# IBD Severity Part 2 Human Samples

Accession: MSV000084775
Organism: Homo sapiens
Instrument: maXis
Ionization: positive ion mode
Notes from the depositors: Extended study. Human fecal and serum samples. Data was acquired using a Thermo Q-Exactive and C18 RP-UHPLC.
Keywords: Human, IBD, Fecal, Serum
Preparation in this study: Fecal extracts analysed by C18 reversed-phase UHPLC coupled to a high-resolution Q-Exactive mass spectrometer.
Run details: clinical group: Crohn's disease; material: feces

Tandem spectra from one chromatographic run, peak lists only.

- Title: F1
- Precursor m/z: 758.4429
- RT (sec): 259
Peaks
756.4537   397
755.9567   347
265.1664   162
232.1309   163
221.1390   337
188.1051   172
177.1122   660
166.0903   186
133.0858   1000
89.0597   423

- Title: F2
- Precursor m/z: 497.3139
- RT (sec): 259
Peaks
393.2092   135
177.1124   467
166.0892   253
155.0984   140
146.0943   184
144.0779   373
133.0851   1000
124.0808   214
102.0680   282
89.0594   700

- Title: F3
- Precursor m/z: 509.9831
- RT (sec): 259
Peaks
221.1393   145
177.1121   507
166.0902   229
155.1000   98
146.0942   111
144.0775   276
133.0857   1000
124.0805   285
102.0677   357
89.0595   627

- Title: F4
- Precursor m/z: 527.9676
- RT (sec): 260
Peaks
526.2853   642
525.9507   1000
232.1287   64
210.1164   58
188.1018   100
177.1116   140
166.0899   146
144.0771   142
133.0856   194
89.0597   170

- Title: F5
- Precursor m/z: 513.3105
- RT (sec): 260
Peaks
511.6100   116
188.1031   163
177.1115   526
166.0903   226
146.0937   135
144.0769   353
133.0858   1000
124.0802   250
102.0674   245
89.0598   722

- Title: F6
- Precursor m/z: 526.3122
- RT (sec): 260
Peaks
254.1425   156
210.1161   161
188.1026   413
177.1120   607
166.0904   654
155.1000   149
144.0766   479
133.0862   1000
102.0673   168
89.0596   679

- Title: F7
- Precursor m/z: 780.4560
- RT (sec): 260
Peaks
778.4672   661
777.9644   459
232.1279   236
210.1163   197
188.1025   332
177.1134   616
166.0913   207
157.0840   176
133.0858   1000
89.0585   332

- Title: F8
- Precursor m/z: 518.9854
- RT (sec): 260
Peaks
221.1383   151
188.1031   189
177.1123   471
166.0903   223
155.0988   129
144.0766   238
133.0855   1000
124.0805   267
102.0675   162
89.0599   494

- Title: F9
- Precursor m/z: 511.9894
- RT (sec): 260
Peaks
221.1376   154
177.1117   527
166.0892   241
155.0995   132
146.0936   136
144.0765   408
133.0858   1000
124.0811   304
102.0679   330
89.0597   632

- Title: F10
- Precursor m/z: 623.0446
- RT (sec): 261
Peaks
558.0170   306
541.0090   120
540.0062   1000
477.9903   302
475.9948   179
455.9882   212
415.9705   103
413.9787   97
393.9717   190
351.9595   74

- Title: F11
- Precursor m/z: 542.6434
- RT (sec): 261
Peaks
540.9620   674
540.6262   1000
232.1293   58
210.1180   78
188.1039   124
177.1119   135
166.0901   147
144.0773   188
133.0857   213
89.0599   172

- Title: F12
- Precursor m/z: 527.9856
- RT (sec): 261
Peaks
525.9534   179
221.1379   186
177.1126   540
166.0897   325
146.0935   127
144.0764   319
133.0856   1000
124.0803   279
102.0673   213
89.0597   759

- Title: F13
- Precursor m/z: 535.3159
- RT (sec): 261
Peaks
232.1297   203
221.1386   163
210.1165   250
188.1034   430
177.1120   503
166.0900   598
144.0766   658
133.0857   1000
124.0806   140
89.0595   562

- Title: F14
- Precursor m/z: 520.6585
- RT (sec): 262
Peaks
177.1125   457
166.0903   137
155.0992   215
133.0859   1000
124.0808   315
102.0679   341
89.0599   578
87.0439   105
80.0537   141
73.0289   144

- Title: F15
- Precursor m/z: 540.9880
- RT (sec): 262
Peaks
232.1299   184
221.1383   207
210.1164   169
188.1031   277
177.1119   590
166.0900   489
144.0772   495
133.0858   1000
124.0803   168
89.0597   504

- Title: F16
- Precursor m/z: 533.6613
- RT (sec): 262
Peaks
210.1161   135
188.1034   213
177.1122   465
166.0906   320
155.0989   169
144.0770   327
133.0859   1000
124.0805   213
102.0675   268
89.0599   575

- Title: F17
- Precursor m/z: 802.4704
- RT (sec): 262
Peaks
800.4783   361
799.9744   475
791.4645   222
353.2153   154
232.1310   181
221.1395   201
210.1166   181
177.1123   682
133.0859   1000
89.0602   186

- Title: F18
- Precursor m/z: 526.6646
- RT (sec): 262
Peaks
221.1380   221
177.1122   704
166.0904   244
155.0987   199
146.0941   194
144.0767   392
133.0856   1000
124.0809   302
102.0679   244
89.0597   697

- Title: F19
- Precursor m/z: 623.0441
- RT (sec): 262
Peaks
558.0168   248
541.0081   96
540.0073   1000
477.9904   339
475.9924   170
455.9861   120
415.9727   144
413.9771   99
393.9689   123
331.9543   77

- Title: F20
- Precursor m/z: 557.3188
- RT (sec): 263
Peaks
555.6366   781
555.3026   1000
232.1300   104
210.1167   111
188.1031   136
177.1122   168
166.0902   191
144.0770   209
133.0856   257
89.0599   150

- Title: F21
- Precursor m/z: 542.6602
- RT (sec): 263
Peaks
540.6268   158
221.1383   214
188.1029   170
177.1126   547
166.0897   329
144.0766   326
133.0859   1000
124.0808   249
102.0676   224
89.0597   529

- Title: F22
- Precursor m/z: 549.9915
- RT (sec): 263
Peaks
232.1292   216
221.1391   207
210.1170   341
188.1037   426
177.1123   577
166.0902   711
144.0767   662
133.0859   1000
124.0809   190
89.0596   714

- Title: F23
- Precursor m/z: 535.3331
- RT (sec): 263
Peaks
221.1387   89
177.1121   475
155.0991   229
146.0939   166
144.0778   104
133.0860   1000
124.0807   393
102.0675   328
89.0597   503
80.0547   151

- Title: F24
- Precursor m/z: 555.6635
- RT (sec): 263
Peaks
232.1279   162
221.1389   165
210.1164   303
188.1032   408
177.1116   481
166.0899   528
144.0770   579
133.0855   1000
124.0804   199
89.0598   604

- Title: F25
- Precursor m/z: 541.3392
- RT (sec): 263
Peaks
221.1391   161
188.1033   218
177.1125   501
166.0903   273
155.0985   108
144.0769   358
133.0863   1000
124.0811   296
102.0670   190
89.0597   579

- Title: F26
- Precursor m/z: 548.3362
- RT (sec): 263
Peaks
177.1122   442
166.0896   254
155.0988   156
146.0936   134
144.0771   268
133.0858   1000
124.0805   306
102.0676   276
89.0599   560
80.0546   130

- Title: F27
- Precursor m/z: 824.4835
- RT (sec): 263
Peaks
822.4846   654
821.9923   706
265.1655   268
243.1493   234
232.1292   337
221.1400   541
177.1121   756
133.0854   1000
124.0808   328
89.0599   594

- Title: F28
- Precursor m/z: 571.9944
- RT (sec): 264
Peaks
570.3114   778
569.9774   1000
232.1299   96
210.1156   132
188.1034   179
177.1128   154
166.0904   247
144.0768   298
133.0860   283
89.0596   210

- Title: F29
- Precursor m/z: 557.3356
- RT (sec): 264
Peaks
221.1386   183
188.1025   193
177.1123   501
166.0901   332
146.0937   189
144.0765   447
133.0860   1000
124.0805   277
102.0678   213
89.0595   535

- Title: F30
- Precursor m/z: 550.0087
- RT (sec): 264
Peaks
221.1384   105
177.1119   491
155.0988   259
146.0937   196
133.0861   1000
124.0807   361
102.0676   316
89.0596   597
87.0434   110
80.0545   180

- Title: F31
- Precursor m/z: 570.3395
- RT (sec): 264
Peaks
232.1291   209
221.1380   278
210.1167   255
188.1033   427
177.1124   723
166.0901   554
144.0764   691
133.0858   1000
124.0805   211
89.0598   726

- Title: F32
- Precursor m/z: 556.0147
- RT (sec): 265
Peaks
221.1397   175
188.1036   191
177.1121   604
166.0898   334
155.0987   168
144.0765   379
133.0858   1000
124.0807   309
102.0667   196
89.0596   554

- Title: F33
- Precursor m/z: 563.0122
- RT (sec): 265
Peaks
188.1034   216
177.1124   487
166.0899   294
155.0997   166
146.0939   173
144.0772   250
133.0858   1000
124.0807   326
102.0673   260
89.0598   586

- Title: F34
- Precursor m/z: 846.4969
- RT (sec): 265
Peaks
844.5078   515
844.0001   695
309.1897   285
254.1417   295
221.1367   847
188.1019   441
177.1106   631
166.0923   325
133.0852   1000
89.0599   628

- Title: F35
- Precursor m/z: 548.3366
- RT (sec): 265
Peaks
177.1120   448
155.0986   151
146.0938   191
133.0862   1000
124.0805   320
102.0674   301
89.0597   612
87.0449   98
80.0546   174
73.0287   105

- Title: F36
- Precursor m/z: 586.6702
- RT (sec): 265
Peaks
584.9881   875
584.6533   1000
232.1288   155
210.1165   172
188.1033   265
177.1124   254
166.0898   407
144.0770   346
133.0858   416
89.0601   320

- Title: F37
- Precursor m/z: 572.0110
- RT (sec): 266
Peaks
221.1385   237
188.1029   252
177.1123   568
166.0896   345
146.0930   189
144.0773   380
133.0860   1000
124.0807   241
102.0672   269
89.0595   698

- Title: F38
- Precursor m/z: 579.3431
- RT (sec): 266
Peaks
232.1295   191
221.1382   244
210.1171   305
188.1032   365
177.1121   560
166.0901   504
144.0769   481
133.0861   1000
124.0804   200
89.0595   521

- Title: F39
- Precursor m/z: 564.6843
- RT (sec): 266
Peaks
221.1392   134
177.1123   464
166.0903   88
155.0989   230
146.0939   166
133.0858   1000
124.0805   348
102.0672   270
89.0597   498
80.0545   113

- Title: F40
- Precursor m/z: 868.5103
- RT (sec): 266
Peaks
866.5187   608
866.0189   501
865.4826   151
309.1907   205
243.1500   211
221.1383   410
199.1267   198
177.1113   727
133.0858   1000
89.0588   216

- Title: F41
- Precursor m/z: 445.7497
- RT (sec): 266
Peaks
444.2343   359
196.0865   257
177.1124   503
174.0722   230
166.0913   230
144.0764   506
137.0633   382
133.0858   1000
124.0811   248
89.0603   505

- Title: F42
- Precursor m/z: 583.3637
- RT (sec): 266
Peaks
221.1381   180
188.1034   160
177.1119   579
166.0898   298
155.0990   172
144.0764   263
133.0859   1000
124.0809   227
102.0677   172
89.0599   524

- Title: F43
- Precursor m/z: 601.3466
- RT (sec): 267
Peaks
599.6631   914
599.3268   1000
232.1295   161
210.1165   216
188.1038   321
177.1118   421
166.0899   420
144.0771   435
133.0859   602
89.0596   411

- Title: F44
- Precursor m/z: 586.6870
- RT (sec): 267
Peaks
221.1381   271
188.1033   326
177.1124   574
166.0901   372
146.0936   176
144.0767   394
133.0855   1000
124.0802   248
102.0674   188
89.0597   580

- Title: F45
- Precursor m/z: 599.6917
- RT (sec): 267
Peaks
232.1297   166
221.1374   236
210.1172   193
188.1031   304
177.1121   597
166.0897   511
144.0765   509
133.0859   1000
124.0809   213
89.0595   561

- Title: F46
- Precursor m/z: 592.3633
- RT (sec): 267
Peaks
221.1378   188
188.1033   182
177.1124   545
166.0895   222
155.0988   229
144.0769   190
133.0857   1000
124.0800   282
102.0674   233
89.0596   495

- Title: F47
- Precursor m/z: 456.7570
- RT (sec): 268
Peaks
455.2425   503
177.1127   410
166.0889   324
144.0766   291
137.0628   339
133.0861   1000
124.0805   316
102.0678   310
89.0593   824
80.0549   168

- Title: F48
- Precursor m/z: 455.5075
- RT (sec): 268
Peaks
221.1391   208
188.1018   380
177.1129   870
146.0935   232
144.0766   371
133.0859   1000
124.0804   207
102.0670   293
89.0596   825
80.0542   229

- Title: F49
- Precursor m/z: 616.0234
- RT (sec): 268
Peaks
614.3346   613
613.9982   694
232.1281   234
210.1150   296
188.1013   374
177.1112   695
166.0888   501
144.0757   573
133.0848   1000
89.0590   670

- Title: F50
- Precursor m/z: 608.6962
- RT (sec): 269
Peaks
221.1368   166
188.1020   176
177.1110   563
166.0891   231
155.0977   182
144.0761   200
133.0850   1000
124.0800   261
102.0668   216
89.0590   427

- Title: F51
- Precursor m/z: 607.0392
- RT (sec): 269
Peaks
221.1365   171
177.1110   506
166.0891   188
155.0977   199
146.0932   141
144.0758   179
133.0849   1000
124.0798   274
102.0665   224
89.0591   454

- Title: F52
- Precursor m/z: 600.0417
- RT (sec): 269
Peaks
221.1365   212
188.1015   342
177.1105   546
166.0889   395
155.0983   144
146.0923   225
144.0755   379
133.0849   1000
124.0798   317
89.0592   604

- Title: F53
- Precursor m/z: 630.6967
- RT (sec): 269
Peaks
629.0094   1000
628.6750   982
232.1274   244
210.1148   328
188.1016   433
177.1108   359
166.0893   439
144.0758   481
133.0848   614
89.0593   456

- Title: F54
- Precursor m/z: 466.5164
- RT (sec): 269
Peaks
188.1010   267
177.1095   606
166.0882   298
144.0767   383
133.0850   1000
124.0801   311
102.0665   163
89.0586   676
80.0545   161
73.0279   164

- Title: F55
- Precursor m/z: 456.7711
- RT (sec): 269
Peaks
177.1124   360
155.0967   176
146.0910   268
133.0841   1000
124.0799   434
102.0667   436
89.0595   817
87.0437   235
80.0540   175
73.0279   282

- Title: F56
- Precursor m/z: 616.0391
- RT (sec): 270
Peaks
221.1329   289
210.1106   217
188.0981   352
177.1074   571
166.0857   456
155.0956   191
144.0728   358
133.0821   1000
124.0774   262
89.0574   514

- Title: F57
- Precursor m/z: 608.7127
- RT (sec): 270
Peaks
221.1321   167
199.1214   116
177.1075   616
155.0945   261
146.0898   162
133.0823   1000
124.0769   329
102.0650   242
89.0575   451
80.0525   106

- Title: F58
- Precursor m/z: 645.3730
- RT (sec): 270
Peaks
643.6722   928
643.3370   1000
232.1229   337
210.1104   282
188.0980   447
177.1077   334
166.0859   472
144.0733   544
133.0822   570
89.0572   452

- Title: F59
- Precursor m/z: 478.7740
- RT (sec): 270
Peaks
477.2437   256
221.1328   140
188.0983   191
177.1072   511
166.0856   346
144.0728   343
133.0822   1000
124.0771   230
102.0647   240
89.0574   640

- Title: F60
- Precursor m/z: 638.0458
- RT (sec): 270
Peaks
232.1231   280
221.1319   261
210.1106   334
188.0981   453
177.1071   617
166.0858   651
144.0733   464
133.0823   1000
124.0772   177
89.0574   515

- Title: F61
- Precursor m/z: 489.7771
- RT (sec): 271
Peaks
488.2493   1000
487.2474   134
486.7455   181
188.0977   191
177.1076   367
166.0849   243
144.0723   312
133.0821   505
124.0772   114
89.0567   322

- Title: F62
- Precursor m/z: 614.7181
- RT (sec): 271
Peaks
221.1321   182
188.0994   170
177.1071   553
166.0850   362
155.0936   138
144.0720   433
133.0821   1000
124.0753   148
102.0645   224
89.0569   519

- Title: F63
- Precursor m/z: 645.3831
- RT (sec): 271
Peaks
643.6602   254
643.3243   224
221.1286   248
188.0947   349
177.1042   534
166.0824   411
144.0704   450
133.0798   1000
124.0751   233
89.0556   604

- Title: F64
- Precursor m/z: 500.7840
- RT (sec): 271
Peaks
499.2477   1000
497.9920   141
497.7436   98
210.1055   127
188.0951   164
177.1046   194
166.0821   192
144.0694   200
133.0792   320
89.0559   204

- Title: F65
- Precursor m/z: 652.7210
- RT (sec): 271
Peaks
254.1307   214
232.1190   244
221.1269   228
210.1069   359
188.0945   488
177.1040   629
166.0820   524
144.0706   486
133.0798   1000
89.0555   511

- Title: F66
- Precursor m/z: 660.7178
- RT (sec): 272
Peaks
658.6725   317
658.3349   510
657.9997   422
210.1067   292
188.0947   464
177.1038   648
166.0824   450
144.0702   414
133.0796   1000
89.0554   675

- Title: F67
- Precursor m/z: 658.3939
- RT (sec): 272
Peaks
232.1191   257
221.1285   306
210.1070   246
188.0951   452
177.1036   602
166.0827   501
144.0701   478
133.0795   1000
124.0749   211
89.0557   635

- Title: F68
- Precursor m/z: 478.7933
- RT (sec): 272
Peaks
177.1040   289
166.0830   80
155.0914   124
133.0799   1000
124.0751   437
102.0629   354
89.0557   623
87.0392   96
80.0511   292
73.0258   167

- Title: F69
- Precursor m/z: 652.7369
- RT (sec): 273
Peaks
221.1294   212
199.1176   178
177.1048   697
166.0830   144
155.0927   333
146.0882   166
133.0803   1000
124.0758   322
102.0630   194
89.0564   506

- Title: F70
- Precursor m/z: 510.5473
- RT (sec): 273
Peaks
221.1296   187
210.1077   169
188.0956   258
177.1054   559
166.0832   448
144.0713   562
133.0806   1000
124.0763   287
102.0638   265
89.0560   702

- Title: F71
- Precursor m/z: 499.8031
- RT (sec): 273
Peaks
177.1049   417
155.0928   135
146.0884   159
144.0706   172
133.0806   1000
124.0756   447
102.0635   468
89.0561   663
80.0514   223
73.0256   145

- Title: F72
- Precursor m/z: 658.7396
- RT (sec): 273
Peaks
221.1289   228
210.1085   232
188.0951   279
177.1047   750
166.0834   507
144.0720   358
133.0809   1000
124.0751   245
102.0633   225
89.0562   527

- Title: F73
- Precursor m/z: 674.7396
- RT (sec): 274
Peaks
221.1360   302
210.1134   254
188.1006   211
177.1090   599
166.0885   312
146.0911   189
144.0751   311
133.0837   1000
124.0788   257
89.0580   462

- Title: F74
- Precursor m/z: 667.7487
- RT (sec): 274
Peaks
221.1347   290
199.1232   168
177.1090   762
155.0972   267
146.0923   279
133.0836   1000
124.0788   392
102.0660   228
89.0588   565
87.0425   117

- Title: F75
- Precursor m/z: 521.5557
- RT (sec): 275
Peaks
232.1257   145
188.0999   202
177.1095   533
166.0872   349
146.0912   206
144.0748   411
133.0838   1000
124.0792   296
102.0658   220
89.0583   626

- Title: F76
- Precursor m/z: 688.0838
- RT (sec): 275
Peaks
221.1354   202
210.1134   143
188.0999   269
177.1097   474
166.0871   271
155.0979   147
144.0744   276
133.0836   1000
124.0784   176
89.0583   402

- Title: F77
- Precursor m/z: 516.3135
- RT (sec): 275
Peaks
221.1354   141
177.1095   480
166.0873   193
146.0914   186
144.0745   269
133.0839   1000
124.0789   304
102.0658   369
89.0583   593
80.0529   159

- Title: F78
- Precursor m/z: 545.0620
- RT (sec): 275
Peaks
543.5471   1000
543.2962   863
254.1419   147
232.1293   132
188.1028   241
177.1120   227
166.0903   264
144.0764   233
133.0857   307
89.0595   140

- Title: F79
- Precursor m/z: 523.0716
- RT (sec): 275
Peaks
221.1384   120
177.1123   482
166.0893   147
146.0938   172
133.0858   1000
124.0807   434
102.0672   373
89.0599   632
80.0544   156
73.0287   127

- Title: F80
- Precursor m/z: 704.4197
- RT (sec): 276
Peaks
232.1285   240
221.1378   293
210.1163   209
188.1035   371
177.1122   642
166.0894   309
144.0764   367
133.0860   1000
124.0800   150
89.0592   467

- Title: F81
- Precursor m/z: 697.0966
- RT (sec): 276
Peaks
221.1382   354
188.1035   190
177.1123   657
166.0907   180
155.0986   223
146.0945   173
133.0860   1000
124.0809   205
102.0678   170
89.0597   473

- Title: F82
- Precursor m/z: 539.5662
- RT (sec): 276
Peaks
221.1373   175
210.1164   225
188.1034   290
177.1116   563
166.0900   414
144.0772   458
133.0860   1000
124.0804   303
102.0676   233
89.0599   652

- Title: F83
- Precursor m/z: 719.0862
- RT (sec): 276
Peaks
717.0691   315
232.1299   355
221.1393   254
210.1165   312
188.1036   438
177.1120   802
166.0907   630
144.0769   275
133.0859   1000
89.0599   500

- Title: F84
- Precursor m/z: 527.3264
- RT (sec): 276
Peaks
221.1395   158
177.1114   456
166.0901   211
155.0978   155
146.0932   162
144.0766   255
133.0860   1000
124.0808   340
102.0677   375
89.0596   557

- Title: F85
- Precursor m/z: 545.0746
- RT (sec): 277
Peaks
188.1035   187
177.1123   507
166.0899   230
155.0989   169
146.0936   172
144.0771   244
133.0858   1000
124.0808   310
102.0670   291
89.0596   676

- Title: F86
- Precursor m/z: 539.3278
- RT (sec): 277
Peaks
221.1375   209
188.1031   191
177.1124   548
166.0899   284
146.0936   197
144.0773   370
133.0860   1000
124.0806   386
102.0672   327
89.0597   684

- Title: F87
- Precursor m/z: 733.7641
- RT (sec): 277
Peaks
731.7457   239
232.1293   372
221.1379   324
210.1165   375
188.1027   324
177.1123   570
166.0904   678
144.0772   375
133.0860   1000
89.0597   452

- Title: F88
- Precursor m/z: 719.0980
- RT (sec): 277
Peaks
232.1305   233
221.1390   235
210.1157   187
188.1035   212
177.1124   514
166.0897   551
144.0768   444
133.0860   1000
124.0803   239
89.0597   410

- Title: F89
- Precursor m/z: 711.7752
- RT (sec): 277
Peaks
265.1641   142
221.1381   470
199.1237   338
177.1129   853
155.0987   531
146.0935   320
133.0856   1000
124.0804   450
102.0671   207
89.0594   594

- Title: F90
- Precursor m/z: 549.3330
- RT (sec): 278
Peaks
221.1387   147
188.1037   205
177.1123   539
166.0901   332
146.0936   165
144.0771   335
133.0860   1000
124.0805   348
102.0673   277
89.0597   545

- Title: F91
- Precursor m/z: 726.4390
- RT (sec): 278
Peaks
221.1381   369
199.1244   198
177.1121   704
166.0897   160
155.0994   288
146.0928   193
133.0856   1000
124.0806   264
102.0675   160
89.0596   402

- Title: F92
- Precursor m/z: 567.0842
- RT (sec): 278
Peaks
565.5602   368
565.3101   376
188.1030   358
177.1123   633
166.0901   437
144.0771   485
133.0860   1000
124.0809   261
102.0676   236
89.0595   748

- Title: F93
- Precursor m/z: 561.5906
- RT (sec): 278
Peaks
221.1384   164
188.1030   248
177.1125   605
166.0903   327
146.0940   220
144.0773   331
133.0861   1000
124.0805   323
102.0672   254
89.0597   602

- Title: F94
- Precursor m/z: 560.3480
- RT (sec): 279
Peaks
221.1384   149
188.1032   191
177.1121   483
166.0901   289
146.0936   181
144.0768   335
133.0858   1000
124.0803   398
102.0673   317
89.0597   662

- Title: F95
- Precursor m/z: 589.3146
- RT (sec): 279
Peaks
587.5717   286
587.3227   243
466.2314   325
465.2241   879
464.2184   1000
421.2358   206
406.2130   168
392.1975   148
348.2065   238
144.0772   133

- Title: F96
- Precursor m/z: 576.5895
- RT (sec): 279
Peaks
232.1293   175
221.1375   183
210.1169   227
188.1037   358
177.1120   547
166.0897   452
144.0766   508
133.0858   1000
124.0805   182
89.0597   575

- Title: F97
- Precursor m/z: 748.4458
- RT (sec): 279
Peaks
254.1437   164
221.1371   228
210.1176   219
188.1030   354
177.1133   486
166.0897   275
144.0768   250
133.0856   1000
124.0805   139
89.0591   322

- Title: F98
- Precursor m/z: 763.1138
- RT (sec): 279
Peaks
221.1388   338
210.1156   307
199.1245   211
188.1033   477
177.1122   661
166.0891   459
144.0771   276
133.0853   1000
124.0802   218
89.0595   599

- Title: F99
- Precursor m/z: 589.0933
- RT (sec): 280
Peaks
587.5735   611
587.3220   553
465.2242   681
464.2191   616
188.1032   513
177.1122   658
166.0900   574
144.0770   587
133.0858   1000
89.0597   773

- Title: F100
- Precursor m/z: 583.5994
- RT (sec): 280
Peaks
221.1385   195
210.1159   171
188.1030   246
177.1121   543
166.0900   324
144.0767   362
133.0858   1000
124.0803   293
102.0676   244
89.0597   546

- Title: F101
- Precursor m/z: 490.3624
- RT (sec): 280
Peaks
472.3417   197
431.3352   349
430.3316   1000
413.3255   118
412.3218   376
383.2949   331
274.2260   107
273.2211   547
255.2114   225
161.1321   211

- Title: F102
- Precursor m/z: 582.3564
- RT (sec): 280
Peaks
221.1381   173
188.1028   210
177.1122   532
166.0899   318
146.0941   197
144.0768   313
133.0860   1000
124.0808   380
102.0672   253
89.0595   575

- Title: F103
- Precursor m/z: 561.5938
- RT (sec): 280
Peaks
188.1011   183
177.1133   721
168.1061   175
166.0895   233
146.0936   291
144.0772   288
133.0865   1000
124.0816   415
102.0686   348
89.0595   862

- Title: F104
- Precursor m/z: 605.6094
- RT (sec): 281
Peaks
221.1274   185
210.1071   219
188.0945   332
177.1040   579
166.0822   437
144.0703   445
133.0797   1000
124.0750   277
102.0629   240
89.0555   593

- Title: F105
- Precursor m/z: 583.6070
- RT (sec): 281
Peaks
177.1044   646
166.0816   308
155.0910   183
146.0865   323
144.0704   343
133.0795   1000
124.0749   433
102.0627   373
89.0554   780
87.0399   156

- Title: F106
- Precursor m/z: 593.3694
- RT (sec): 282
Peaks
221.1283   177
188.0943   160
177.1040   554
166.0822   275
146.0865   229
144.0701   309
133.0794   1000
124.0746   298
102.0625   278
89.0555   494

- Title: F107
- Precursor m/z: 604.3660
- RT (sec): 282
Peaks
221.1278   185
188.0946   248
177.1037   580
166.0823   328
146.0870   192
144.0701   272
133.0796   1000
124.0748   338
102.0627   226
89.0555   530

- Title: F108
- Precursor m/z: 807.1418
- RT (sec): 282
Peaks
254.1297   169
232.1182   288
221.1274   249
210.1061   256
188.0954   314
177.1045   571
166.0827   385
144.0703   217
133.0799   1000
89.0548   387

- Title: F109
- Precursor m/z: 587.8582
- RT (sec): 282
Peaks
221.1294   147
199.1164   94
177.1042   385
155.0926   171
146.0864   209
133.0796   1000
124.0753   404
102.0627   400
89.0554   595
80.0506   164

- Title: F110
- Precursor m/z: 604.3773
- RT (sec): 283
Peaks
221.1275   211
210.1079   142
177.1041   562
166.0817   312
146.0873   217
144.0706   323
133.0797   1000
124.0748   265
102.0625   299
89.0558   544

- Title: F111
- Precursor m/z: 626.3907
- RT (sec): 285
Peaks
623.0458   675
188.1083   209
177.1163   527
166.0943   272
144.0804   310
133.0888   1000
124.0835   368
102.0700   267
89.0616   557
80.0566   167

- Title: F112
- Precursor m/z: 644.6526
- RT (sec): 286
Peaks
221.1478   216
199.1329   113
177.1197   606
155.1054   250
146.0998   270
133.0913   1000
124.0856   392
102.0716   314
89.0634   569
80.0580   117

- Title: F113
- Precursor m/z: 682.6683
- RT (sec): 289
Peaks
221.1426   238
177.1156   588
166.0942   178
155.1024   207
146.0970   191
144.0804   179
133.0889   1000
124.0832   277
102.0696   341
89.0611   446

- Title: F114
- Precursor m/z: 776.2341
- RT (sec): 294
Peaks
221.1423   343
199.1286   218
177.1153   696
168.1097   160
155.1022   225
146.0963   211
133.0882   1000
124.0828   266
102.0696   160
89.0612   434

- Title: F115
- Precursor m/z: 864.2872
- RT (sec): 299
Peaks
265.1597   210
243.1472   224
221.1344   396
199.1219   206
177.1094   824
155.0966   218
146.0917   235
133.0839   1000
124.0788   184
89.0579   380

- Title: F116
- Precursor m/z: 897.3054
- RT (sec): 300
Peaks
265.1555   202
243.1421   216
221.1312   447
199.1179   277
177.1059   755
168.1000   226
155.0937   192
133.0808   1000
117.0862   185
89.0567   420

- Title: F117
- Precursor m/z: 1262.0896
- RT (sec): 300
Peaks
1260.3619   1000
1260.0208   967
1259.6920   272
1259.3832   170
1259.0516   173
1258.7062   183
1258.3682   122
265.1550   203
177.1056   284
133.0808   308

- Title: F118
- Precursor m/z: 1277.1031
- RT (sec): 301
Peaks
1275.3502   1000
1275.0143   925
1274.6750   441
1274.3267   185
309.1705   219
265.1490   152
221.1280   210
177.1030   402
133.0784   410
89.0553   217
